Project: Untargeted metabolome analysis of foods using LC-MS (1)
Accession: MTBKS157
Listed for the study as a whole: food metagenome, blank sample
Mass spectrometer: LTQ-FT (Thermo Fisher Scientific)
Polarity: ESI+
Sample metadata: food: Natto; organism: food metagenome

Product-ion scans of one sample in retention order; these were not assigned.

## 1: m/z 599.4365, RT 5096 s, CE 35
311.054 109
371.192 104
385.209 204
412.420 391
413.351 512
419.746 149
440.874 122
450.108 158
451.207 279
469.438 151
519.047 225
565.561 143
582.157 999
584.641 127

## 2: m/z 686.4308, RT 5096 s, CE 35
259.075 212
345.185 450
412.374 212
442.432 411
461.307 360
500.085 228
538.533 213
584.063 376
594.366 401
639.526 491
667.682 999
668.487 948
669.196 365
671.295 368

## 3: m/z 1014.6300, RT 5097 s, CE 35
361.189 211
434.100 182
628.288 248
737.485 315
794.198 256
828.641 270
834.654 191
852.890 366
873.463 386
897.737 403
970.538 219
978.594 248
996.492 999
1002.462 211

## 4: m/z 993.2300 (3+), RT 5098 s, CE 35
911.535 84
1920.743 89
1928.359 344
1934.827 86
1936.862 100
1940.735 173
1951.091 180
1972.665 98
1973.668 143
1977.154 453
1978.724 564
1991.702 85
1995.086 413
1999.065 999

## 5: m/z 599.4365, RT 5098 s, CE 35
269.135 106
348.392 153
371.018 165
412.091 400
413.017 560
426.738 106
432.351 340
469.570 308
507.402 120
542.537 252
556.532 160
564.136 191
564.801 333
582.400 999

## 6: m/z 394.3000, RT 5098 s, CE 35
194.965 175
219.085 550
237.099 156
267.317 92
271.244 290
285.929 216
294.815 284
325.099 118
334.381 177
347.182 631
360.900 320
361.729 999
366.312 310
376.981 485

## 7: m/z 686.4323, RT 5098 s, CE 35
305.307 686
378.415 212
500.149 820
505.532 449
544.466 438
551.323 274
624.839 535
638.861 799
650.577 999
668.179 689
669.655 377

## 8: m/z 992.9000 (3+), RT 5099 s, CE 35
1822.324 216
1861.038 76
1887.608 180
1914.979 94
1947.153 62
1963.588 57
1965.426 41
1966.176 84
1976.635 114
1986.618 78
1988.752 48
1989.522 454
1993.696 999
1996.073 89

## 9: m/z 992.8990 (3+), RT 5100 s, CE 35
911.424 320
1714.029 271
1869.534 383
1907.902 422
1914.997 292
1957.214 396
1962.954 941
1969.500 479
1982.958 326
1984.742 459
1985.361 280
1987.472 270
1993.529 304
1998.068 999

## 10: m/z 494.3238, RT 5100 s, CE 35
184.069 224
476.452 999

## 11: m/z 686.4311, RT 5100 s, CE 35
427.466 173
444.811 182
447.366 216
468.483 201
480.167 187
544.274 184
555.457 277
567.294 218
593.999 290
638.395 461
641.008 353
668.266 999
670.424 393
677.476 441

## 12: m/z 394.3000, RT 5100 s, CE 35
119.901 592
123.031 129
145.067 261
200.224 128
262.970 347
279.016 166
298.369 460
304.899 326
316.221 999
318.209 434
340.377 383
341.308 678
